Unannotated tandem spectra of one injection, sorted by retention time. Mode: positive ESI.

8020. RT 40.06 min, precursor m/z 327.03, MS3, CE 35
126.9398 = 34; 136.9469 = 75; 155.0171 = 44; 165.0139 = 80; 182.9975 = 100; 208.3100 = 34; 273.1766 = 58; 278.3032 = 83; 291.0937 = 30; 309.0932 = 91

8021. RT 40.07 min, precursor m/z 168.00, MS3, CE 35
107.8438 = 11; 109.8843 = 100; 125.4244 = 7; 126.0244 = 51; 127.0849 = 7; 137.9343 = 31; 150.0266 = 62

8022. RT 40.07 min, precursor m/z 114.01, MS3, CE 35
95.9865 = 100

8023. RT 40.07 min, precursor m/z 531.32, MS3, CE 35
369.3010 = 42; 387.3266 = 100; 388.4598 = 19; 411.2891 = 9; 441.3322 = 20; 471.3396 = 66; 495.2914 = 6; 501.4182 = 40; 513.3293 = 91; 514.4422 = 26

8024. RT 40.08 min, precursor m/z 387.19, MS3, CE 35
203.1692 = 8; 225.1387 = 29; 297.1883 = 48; 327.2307 = 100; 369.3043 = 21

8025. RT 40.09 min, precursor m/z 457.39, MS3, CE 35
295.3075 = 8; 337.0190 = 7; 355.2152 = 14; 367.1636 = 61; 385.3550 = 100; 386.3388 = 9; 397.0972 = 32; 398.6255 = 23; 439.3433 = 55

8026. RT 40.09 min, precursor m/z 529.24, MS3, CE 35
276.6976 = 13; 367.0895 = 49; 385.2607 = 100; 409.3130 = 11; 410.3774 = 10; 439.3666 = 80; 440.3139 = 8; 469.3441 = 45; 499.2961 = 18; 511.1941 = 50

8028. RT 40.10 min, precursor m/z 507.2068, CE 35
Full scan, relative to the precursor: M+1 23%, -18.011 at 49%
309.2396 = 19; 327.1551 = 7; 345.2624 = 11; 435.2544 = 11; 453.4299 = 5; 471.3970 = 8; 489.3199 = 100

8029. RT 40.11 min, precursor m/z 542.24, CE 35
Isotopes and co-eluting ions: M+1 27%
345.0391 = 4; 452.1116 = 4; 453.0153 = 4; 489.0772 = 33; 507.0008 = 100; 524.2906 = 25; 530.1378 = 8

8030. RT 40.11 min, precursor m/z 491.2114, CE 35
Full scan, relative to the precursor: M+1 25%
185.0438 = 13; 275.3136 = 8; 293.0863 = 21; 311.2820 = 100; 329.1059 = 62; 347.0662 = 47; 419.2934 = 8; 455.1892 = 78; 463.2109 = 7; 473.1364 = 82

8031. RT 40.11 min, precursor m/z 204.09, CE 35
114.0088 = 56; 126.0444 = 26; 137.9333 = 44; 143.8578 = 14; 150.0093 = 7; 155.9911 = 9; 167.9423 = 100; 186.0268 = 37

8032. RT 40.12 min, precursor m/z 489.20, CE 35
183.0102 = 15; 235.0864 = 7; 291.1035 = 33; 309.2162 = 64; 327.1726 = 96; 345.1689 = 68; 417.0627 = 8; 435.1638 = 27; 453.2544 = 62; 471.1906 = 100

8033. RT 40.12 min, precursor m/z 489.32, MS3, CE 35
183.1748 = 7; 262.9443 = 4; 309.1219 = 68; 327.1271 = 100; 345.0648 = 27; 422.8637 = 28; 435.3764 = 14; 453.3113 = 19; 471.3328 = 39

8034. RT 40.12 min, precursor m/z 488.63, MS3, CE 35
165.1936 = 54; 217.1852 = 28; 245.1713 = 27; 309.0701 = 100; 327.2544 = 58; 393.5035 = 31; 435.1041 = 15; 452.8234 = 51; 470.6195 = 24; 471.2655 = 29

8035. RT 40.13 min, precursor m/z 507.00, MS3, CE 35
489.0218 = 100

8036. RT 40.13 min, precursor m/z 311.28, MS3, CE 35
109.0239 = 30; 145.1750 = 27; 163.2552 = 18; 176.1139 = 15; 247.2451 = 100; 275.2222 = 61; 293.3929 = 85

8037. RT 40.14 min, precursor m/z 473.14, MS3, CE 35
184.9920 = 28; 226.9677 = 27; 269.8818 = 85; 310.3096 = 38; 329.2268 = 42; 372.8833 = 19; 409.2693 = 26; 437.2812 = 100; 455.3954 = 60

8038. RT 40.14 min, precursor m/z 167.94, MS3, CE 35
97.8291 = 9; 110.0234 = 100; 122.1301 = 5; 125.8495 = 68; 138.1181 = 40; 150.0630 = 70

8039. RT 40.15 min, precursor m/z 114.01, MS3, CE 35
95.9683 = 100

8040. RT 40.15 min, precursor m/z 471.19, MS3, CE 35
242.8394 = 31; 290.9810 = 78; 292.1434 = 11; 327.2841 = 24; 399.4841 = 31; 423.4972 = 17; 453.2346 = 100

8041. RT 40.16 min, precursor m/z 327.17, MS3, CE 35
109.1775 = 23; 137.1420 = 62; 183.0011 = 100; 278.5036 = 84

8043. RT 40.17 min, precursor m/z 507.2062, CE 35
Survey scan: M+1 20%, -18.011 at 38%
291.0534 = 6; 309.1903 = 35; 327.2200 = 13; 345.0906 = 9; 435.1820 = 7; 453.1341 = 11; 471.2508 = 18; 489.1632 = 100

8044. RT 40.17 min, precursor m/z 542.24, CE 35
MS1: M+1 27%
250.2761 = 5; 330.9496 = 4; 416.2058 = 4; 417.3995 = 4; 420.1630 = 4; 453.1833 = 7; 489.1092 = 32; 489.8129 = 5; 507.0346 = 100; 524.2642 = 39

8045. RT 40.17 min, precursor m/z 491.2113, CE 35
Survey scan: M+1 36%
185.0850 = 21; 202.9483 = 19; 270.9479 = 6; 293.1454 = 20; 311.1549 = 100; 329.2249 = 64; 347.1730 = 43; 437.2794 = 24; 455.2959 = 53; 473.2371 = 95

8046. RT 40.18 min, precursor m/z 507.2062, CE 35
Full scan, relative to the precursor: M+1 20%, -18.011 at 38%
291.1466 = 5; 311.1366 = 27; 347.0401 = 16; 403.7629 = 5; 454.7195 = 5; 455.3329 = 9; 473.2285 = 23; 491.0827 = 100; 491.9821 = 16; 498.0336 = 11

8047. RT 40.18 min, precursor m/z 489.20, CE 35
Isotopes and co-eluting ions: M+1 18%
182.8779 = 39; 291.1337 = 70; 309.2050 = 100; 327.2824 = 95; 345.0811 = 51; 399.1799 = 13; 435.3178 = 17; 453.2699 = 98; 470.9964 = 73; 480.2194 = 9

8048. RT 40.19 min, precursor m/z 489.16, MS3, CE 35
273.0570 = 8; 291.2803 = 26; 309.1546 = 83; 327.2402 = 100; 345.1822 = 13; 383.0451 = 20; 399.3772 = 19; 423.5142 = 7

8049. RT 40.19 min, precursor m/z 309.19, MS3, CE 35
118.8024 = 31; 162.9569 = 42; 183.0978 = 28; 214.8421 = 79; 291.2897 = 100

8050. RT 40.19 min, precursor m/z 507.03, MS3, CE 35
327.0625 = 100; 344.7338 = 60; 488.9164 = 89

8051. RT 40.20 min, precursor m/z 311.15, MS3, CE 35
157.2615 = 37; 163.0139 = 28; 185.3948 = 17; 217.0159 = 37; 237.1031 = 100; 275.0761 = 40; 293.3924 = 87

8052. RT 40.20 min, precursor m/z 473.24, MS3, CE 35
185.1276 = 27; 198.9815 = 27; 264.0077 = 23; 329.2172 = 21; 335.1669 = 49; 345.0761 = 24; 347.4005 = 24; 404.1835 = 22; 437.3798 = 23; 455.2799 = 100

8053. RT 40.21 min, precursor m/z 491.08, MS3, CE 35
301.1345 = 100; 311.2464 = 32; 329.3678 = 85; 347.0213 = 27; 393.2496 = 10; 404.1878 = 10; 425.4243 = 27; 445.0841 = 16; 455.2669 = 14; 473.6758 = 17

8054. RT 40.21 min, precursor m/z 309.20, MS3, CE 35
165.3169 = 26; 183.2401 = 59; 263.5046 = 26; 281.5273 = 37; 291.1551 = 100

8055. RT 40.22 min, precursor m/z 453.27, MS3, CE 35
169.1350 = 100; 252.9038 = 41; 269.3022 = 39; 291.1301 = 39; 309.4512 = 74; 327.3438 = 22; 332.9536 = 53; 382.0722 = 39; 405.1212 = 39; 435.0457 = 99

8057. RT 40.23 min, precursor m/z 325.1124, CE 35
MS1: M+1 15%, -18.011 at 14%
163.0467 = 5; 215.1284 = 14; 229.1221 = 5; 252.9636 = 4; 268.1166 = 32; 269.1100 = 25; 270.9355 = 20; 288.8011 = 100; 306.9764 = 5; 316.3827 = 7

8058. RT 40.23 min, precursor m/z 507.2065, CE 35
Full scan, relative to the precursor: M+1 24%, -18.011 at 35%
290.9715 = 7; 309.1295 = 24; 327.1261 = 7; 345.1582 = 12; 381.2264 = 5; 422.3111 = 9; 453.3568 = 5; 471.0160 = 10; 488.5231 = 18; 489.1933 = 100

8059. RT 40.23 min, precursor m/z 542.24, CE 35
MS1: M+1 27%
296.3610 = 5; 344.8695 = 15; 422.2869 = 5; 453.4713 = 6; 488.7684 = 23; 489.3996 = 18; 505.8052 = 6; 507.0101 = 100; 524.5574 = 33; 533.4202 = 14

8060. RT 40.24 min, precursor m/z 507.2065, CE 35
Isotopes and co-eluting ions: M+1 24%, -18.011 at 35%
284.8976 = 13; 311.3384 = 13; 347.3551 = 17; 365.0758 = 19; 375.7225 = 11; 437.1302 = 14; 461.4401 = 12; 473.1923 = 46; 490.5880 = 30; 491.2436 = 100

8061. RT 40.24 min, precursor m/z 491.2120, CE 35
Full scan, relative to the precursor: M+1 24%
184.9877 = 16; 235.1756 = 20; 253.1793 = 17; 292.8861 = 19; 311.3280 = 70; 329.2249 = 86; 347.2675 = 66; 412.3536 = 11; 455.3089 = 40; 473.2494 = 100

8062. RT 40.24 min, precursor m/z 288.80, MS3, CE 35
99.0271 = 100

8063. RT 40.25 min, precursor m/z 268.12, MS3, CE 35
212.1300 = 100; 252.3478 = 5

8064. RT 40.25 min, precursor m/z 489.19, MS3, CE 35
291.0316 = 54; 309.1940 = 100; 317.6221 = 21; 327.2180 = 45; 344.7399 = 10; 422.3211 = 13; 435.3904 = 15; 452.6988 = 30; 453.3023 = 57; 471.2233 = 43

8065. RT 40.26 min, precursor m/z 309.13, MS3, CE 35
106.9489 = 70; 135.0126 = 100; 164.9943 = 71; 197.0568 = 64; 215.4279 = 56; 237.0392 = 89; 290.9768 = 24

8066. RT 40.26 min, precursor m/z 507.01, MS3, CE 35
327.0322 = 100; 344.8949 = 90; 488.9301 = 49

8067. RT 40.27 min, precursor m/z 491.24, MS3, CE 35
198.0482 = 67; 293.0896 = 28; 301.1862 = 59; 310.3398 = 24; 311.3222 = 86; 329.1970 = 62; 347.1793 = 62; 364.4065 = 27; 389.2579 = 19; 473.3315 = 100

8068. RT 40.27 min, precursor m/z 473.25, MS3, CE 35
185.0713 = 9; 282.1655 = 7; 310.0615 = 9; 311.2155 = 13; 314.2540 = 6; 329.2330 = 19; 338.0933 = 6; 353.2419 = 10; 437.1927 = 20; 455.1515 = 100

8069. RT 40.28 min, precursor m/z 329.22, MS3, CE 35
144.8673 = 6; 184.9468 = 12; 226.0887 = 5; 227.0064 = 9; 229.0113 = 17; 281.1503 = 16; 293.1835 = 12; 311.3103 = 100

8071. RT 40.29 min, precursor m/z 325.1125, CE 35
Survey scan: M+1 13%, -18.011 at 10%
162.8907 = 17; 215.1917 = 13; 247.0136 = 8; 253.0613 = 15; 258.9891 = 7; 268.2068 = 51; 269.2266 = 66; 271.0026 = 30; 288.9549 = 100; 307.1805 = 16

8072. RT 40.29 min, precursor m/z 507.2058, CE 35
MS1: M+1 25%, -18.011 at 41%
179.1082 = 5; 279.0747 = 11; 346.7902 = 10; 354.2650 = 7; 387.2419 = 13; 489.1553 = 8; 490.1117 = 7; 491.2457 = 100

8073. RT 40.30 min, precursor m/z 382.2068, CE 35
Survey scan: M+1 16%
120.0304 = 8; 202.8417 = 26; 219.9739 = 8; 292.1157 = 60; 310.8813 = 12; 329.1873 = 64; 346.9359 = 100; 363.9218 = 18; 364.8453 = 18; 372.8418 = 6

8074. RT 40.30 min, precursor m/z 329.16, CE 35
165.0859 = 40; 181.1168 = 23; 182.9425 = 50; 185.1889 = 55; 186.9504 = 16; 200.9070 = 55; 248.9403 = 20; 253.1711 = 26; 269.2508 = 28; 311.1347 = 100

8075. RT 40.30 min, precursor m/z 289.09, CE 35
127.0224 = 21; 139.0496 = 16; 168.8611 = 9; 193.0819 = 8; 207.0629 = 12; 212.9421 = 5; 240.8004 = 14; 242.9852 = 12; 253.0014 = 39; 271.1169 = 100

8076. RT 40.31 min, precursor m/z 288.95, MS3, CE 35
96.9429 = 32; 145.0136 = 100; 163.1128 = 78; 211.1873 = 26; 241.5458 = 83

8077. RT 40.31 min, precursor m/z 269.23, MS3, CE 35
167.0988 = 13; 185.0442 = 36; 211.9300 = 21; 213.1570 = 100

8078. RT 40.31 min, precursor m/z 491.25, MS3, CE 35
164.2068 = 63; 215.9066 = 29; 347.0461 = 100; 391.3414 = 63; 437.1004 = 29; 455.2084 = 65; 463.4906 = 54; 473.2716 = 40

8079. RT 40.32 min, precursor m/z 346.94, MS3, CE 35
151.0854 = 5; 329.0272 = 100

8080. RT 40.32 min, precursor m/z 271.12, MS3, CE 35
111.0563 = 11; 129.1350 = 8; 172.2888 = 4; 183.0435 = 4; 199.0163 = 12; 223.1223 = 16; 243.1663 = 17; 253.0615 = 100

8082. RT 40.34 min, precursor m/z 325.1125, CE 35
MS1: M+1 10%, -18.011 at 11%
162.9251 = 15; 198.9719 = 8; 215.1545 = 9; 253.0095 = 8; 268.1577 = 43; 269.2709 = 39; 270.8459 = 14; 288.2787 = 20; 288.9123 = 100; 307.0014 = 19

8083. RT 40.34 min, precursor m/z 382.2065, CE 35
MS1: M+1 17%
184.9962 = 8; 202.9895 = 16; 282.6862 = 5; 292.2139 = 21; 329.0466 = 100; 346.4114 = 10; 347.1041 = 47; 364.0103 = 10; 364.8581 = 8; 372.8915 = 14

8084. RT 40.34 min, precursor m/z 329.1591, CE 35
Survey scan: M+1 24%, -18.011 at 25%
124.8785 = 7; 185.0472 = 25; 187.1319 = 20; 200.9822 = 13; 253.0831 = 9; 256.2669 = 8; 265.0775 = 7; 292.9776 = 14; 311.1625 = 100; 312.2474 = 18

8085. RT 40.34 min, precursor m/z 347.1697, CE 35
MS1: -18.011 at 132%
215.0146 = 9; 216.0071 = 31; 257.1614 = 11; 268.2360 = 8; 285.1224 = 11; 311.0733 = 29; 320.3189 = 18; 329.1479 = 100; 330.1579 = 8; 338.0372 = 17

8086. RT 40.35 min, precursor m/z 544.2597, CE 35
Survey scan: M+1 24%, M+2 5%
352.3398 = 12; 354.2512 = 7; 365.2485 = 8; 382.2452 = 8; 483.6942 = 18; 485.2339 = 11; 492.1174 = 100; 509.6202 = 51; 510.4576 = 21; 527.1834 = 35

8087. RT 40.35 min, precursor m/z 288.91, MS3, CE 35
126.9831 = 78; 211.2352 = 55; 243.2962 = 100

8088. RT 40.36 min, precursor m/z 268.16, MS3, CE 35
212.0294 = 100; 252.2831 = 6

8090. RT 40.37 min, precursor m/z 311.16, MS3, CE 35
120.6999 = 27; 224.9787 = 77; 243.1422 = 30; 249.3477 = 27; 269.4138 = 39; 281.3174 = 51; 293.3981 = 100

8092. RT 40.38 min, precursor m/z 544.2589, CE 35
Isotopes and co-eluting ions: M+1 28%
311.1471 = 4; 364.2942 = 5; 401.2104 = 5; 454.9165 = 12; 468.4115 = 5; 473.2104 = 6; 491.0519 = 100; 508.8919 = 99; 526.4280 = 9; 527.2513 = 10

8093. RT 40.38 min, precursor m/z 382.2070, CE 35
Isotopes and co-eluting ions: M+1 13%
203.1126 = 22; 292.2055 = 20; 310.6930 = 23; 316.3057 = 4; 328.9475 = 70; 347.0270 = 100; 347.6892 = 5; 364.1863 = 45; 370.0803 = 30; 372.8723 = 14

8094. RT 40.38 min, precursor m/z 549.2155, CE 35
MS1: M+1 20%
327.1045 = 7; 387.2249 = 90; 388.3104 = 9; 459.2458 = 55; 460.4885 = 7; 471.4083 = 7; 489.3224 = 40; 490.3557 = 15; 531.2199 = 100; 532.2975 = 6

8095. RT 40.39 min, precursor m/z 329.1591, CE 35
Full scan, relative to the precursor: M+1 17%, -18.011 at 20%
124.9331 = 4; 165.0935 = 7; 167.1946 = 10; 174.8135 = 7; 183.2100 = 11; 185.0608 = 27; 200.7980 = 11; 238.0414 = 5; 292.9327 = 9; 311.1346 = 100

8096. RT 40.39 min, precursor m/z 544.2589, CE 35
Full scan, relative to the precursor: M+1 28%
382.7385 = 9; 383.3736 = 9; 402.2051 = 9; 473.9669 = 15; 485.8145 = 9; 490.9237 = 29; 492.0660 = 82; 509.9337 = 100; 527.1837 = 60; 535.7144 = 13

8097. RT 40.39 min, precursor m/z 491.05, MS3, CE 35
185.0768 = 37; 293.2454 = 40; 329.0299 = 100; 347.0215 = 34; 383.1476 = 45; 419.2679 = 19; 437.2574 = 58; 455.3343 = 91; 472.3790 = 30

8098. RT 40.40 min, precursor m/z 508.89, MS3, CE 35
306.1848 = 39; 311.0085 = 35; 490.0709 = 92; 491.0341 = 100

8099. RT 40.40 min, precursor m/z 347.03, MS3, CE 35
149.1702 = 60; 329.1799 = 100

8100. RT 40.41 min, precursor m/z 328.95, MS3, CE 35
183.1056 = 46; 187.4212 = 40; 310.9354 = 100

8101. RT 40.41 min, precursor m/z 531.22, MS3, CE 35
369.2166 = 76; 387.2745 = 100; 388.5615 = 14; 420.9687 = 18; 445.3727 = 15; 471.1672 = 55; 472.4785 = 17; 501.5034 = 22; 513.2233 = 38; 514.4387 = 20

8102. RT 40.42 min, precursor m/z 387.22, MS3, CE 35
225.0354 = 26; 267.2252 = 21; 297.1920 = 100; 323.2701 = 9; 324.0084 = 6; 324.6881 = 5; 327.1970 = 94; 341.3420 = 19; 356.9703 = 8; 369.1480 = 42

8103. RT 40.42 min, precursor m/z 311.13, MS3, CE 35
120.9775 = 35; 200.7578 = 24; 220.8880 = 47; 251.1024 = 40; 275.1094 = 100; 293.2578 = 27; 294.2157 = 55

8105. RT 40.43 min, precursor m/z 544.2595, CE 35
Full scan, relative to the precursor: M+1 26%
311.2426 = 10; 428.9300 = 4; 473.3203 = 6; 490.9995 = 100; 491.6658 = 6; 508.8683 = 76; 526.0484 = 5; 526.7156 = 9

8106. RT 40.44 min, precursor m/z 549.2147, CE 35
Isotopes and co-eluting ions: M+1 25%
387.1959 = 82; 399.0320 = 8; 429.3943 = 11; 459.2366 = 54; 460.1312 = 7; 489.3547 = 85; 490.2347 = 6; 530.6823 = 18; 531.4724 = 100; 532.4997 = 10

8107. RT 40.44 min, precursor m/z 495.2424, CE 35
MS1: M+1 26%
153.1833 = 17; 315.0823 = 65; 333.0577 = 100; 396.3709 = 25; 405.2701 = 22; 406.1945 = 29; 465.5056 = 23; 476.2456 = 38; 477.1879 = 86; 478.1807 = 85

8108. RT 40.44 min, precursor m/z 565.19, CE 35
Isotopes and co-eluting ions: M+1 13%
360.3865 = 13; 402.3730 = 28; 413.3591 = 14; 444.0517 = 24; 450.4165 = 14; 505.2432 = 28; 511.1244 = 38; 518.8671 = 16; 546.3778 = 89; 547.4172 = 100

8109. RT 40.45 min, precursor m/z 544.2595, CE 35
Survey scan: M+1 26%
306.1428 = 24; 399.2186 = 19; 426.0839 = 20; 474.1649 = 16; 485.5847 = 25; 491.1320 = 19; 492.1021 = 76; 509.9412 = 46; 527.1865 = 100; 528.1813 = 16

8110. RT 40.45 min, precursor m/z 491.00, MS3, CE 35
185.1487 = 35; 246.9275 = 28; 329.3311 = 49; 472.9805 = 100

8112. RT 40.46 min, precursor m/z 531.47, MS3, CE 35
369.1927 = 25; 373.3397 = 15; 387.2047 = 100; 441.3112 = 41; 459.1890 = 18; 470.9108 = 5; 483.3074 = 17; 501.2614 = 31; 509.5678 = 39; 513.3949 = 27

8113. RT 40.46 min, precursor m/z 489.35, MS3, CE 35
327.2899 = 14; 369.2211 = 4; 387.2955 = 32; 399.1917 = 13; 429.2251 = 100; 430.1450 = 9; 471.4776 = 21

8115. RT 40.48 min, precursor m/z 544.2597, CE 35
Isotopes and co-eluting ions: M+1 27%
352.1364 = 5; 455.0350 = 17; 473.1747 = 12; 490.2836 = 11; 491.1603 = 100; 508.9077 = 66; 526.4249 = 20; 527.2493 = 5

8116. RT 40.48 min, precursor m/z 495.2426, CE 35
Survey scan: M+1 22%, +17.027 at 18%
161.1678 = 25; 297.1759 = 52; 315.3796 = 42; 325.0556 = 43; 333.2271 = 90; 458.9807 = 44; 476.1693 = 35; 476.8156 = 29; 477.4338 = 100; 485.7443 = 21

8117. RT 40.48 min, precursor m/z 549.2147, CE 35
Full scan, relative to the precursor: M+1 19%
368.8187 = 5; 387.2827 = 64; 429.8014 = 9; 430.5021 = 6; 459.2900 = 58; 460.4567 = 16; 489.4061 = 59; 490.3780 = 6; 531.3786 = 100; 532.2641 = 15

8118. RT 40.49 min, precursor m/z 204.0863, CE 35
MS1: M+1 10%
95.9269 = 13; 113.9412 = 77; 125.9956 = 22; 138.0295 = 29; 144.0175 = 11; 149.9749 = 5; 156.0449 = 18; 162.0835 = 4; 168.0071 = 100; 185.9978 = 44

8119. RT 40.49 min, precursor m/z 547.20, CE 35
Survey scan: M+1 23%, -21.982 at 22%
367.0925 = 6; 385.3182 = 24; 427.2661 = 8; 457.2808 = 100; 458.3088 = 9; 487.3578 = 14; 529.3123 = 61

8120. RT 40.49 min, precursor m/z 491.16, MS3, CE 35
293.0895 = 13; 310.8455 = 17; 311.4940 = 64; 329.2532 = 54; 437.3338 = 14; 455.2585 = 19; 463.5254 = 100; 473.4337 = 12

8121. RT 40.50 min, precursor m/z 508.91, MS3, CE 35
363.0637 = 100

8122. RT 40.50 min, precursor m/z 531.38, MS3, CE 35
369.2620 = 35; 370.1493 = 12; 387.3167 = 100; 429.1606 = 14; 441.2449 = 65; 459.6476 = 13; 471.4540 = 25; 501.1767 = 18; 513.4835 = 13; 514.4430 = 23

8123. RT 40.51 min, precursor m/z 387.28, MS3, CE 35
184.9337 = 6; 225.2050 = 15; 267.3060 = 8; 297.1656 = 88; 327.2418 = 100; 369.2306 = 18

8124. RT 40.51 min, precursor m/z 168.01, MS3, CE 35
109.9553 = 100; 122.2163 = 8; 125.9817 = 94; 126.8324 = 6; 137.8715 = 36; 140.0723 = 9; 149.4140 = 5; 150.0345 = 85

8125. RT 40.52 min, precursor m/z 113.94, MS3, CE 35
95.9711 = 100

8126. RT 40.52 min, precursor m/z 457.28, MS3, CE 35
265.0883 = 8; 295.0692 = 13; 337.1374 = 24; 367.2022 = 66; 385.2401 = 100; 439.1855 = 41

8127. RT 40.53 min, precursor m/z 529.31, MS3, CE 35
336.1099 = 11; 367.1866 = 14; 385.3594 = 56; 439.3167 = 100; 457.3788 = 11; 469.3231 = 78; 493.3997 = 44; 494.5922 = 27; 499.2464 = 28; 511.0838 = 59

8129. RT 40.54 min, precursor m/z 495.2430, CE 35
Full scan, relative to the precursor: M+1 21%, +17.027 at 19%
152.9789 = 23; 289.1128 = 14; 297.1829 = 36; 315.1600 = 81; 325.0317 = 28; 331.2114 = 19; 333.1487 = 100; 433.2552 = 20; 459.1969 = 23; 476.9906 = 74

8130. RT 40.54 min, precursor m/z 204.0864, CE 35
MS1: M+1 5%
95.9284 = 16; 113.8969 = 75; 125.9188 = 29; 137.9371 = 39; 143.9395 = 13; 150.0449 = 8; 156.0442 = 27; 162.1867 = 4; 167.9941 = 100; 186.0684 = 37

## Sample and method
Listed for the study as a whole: food metagenome, blank sample
Acquired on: LTQ-FT (Thermo Fisher Scientific)
Sample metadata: organism: food metagenome; food: Honey
Study: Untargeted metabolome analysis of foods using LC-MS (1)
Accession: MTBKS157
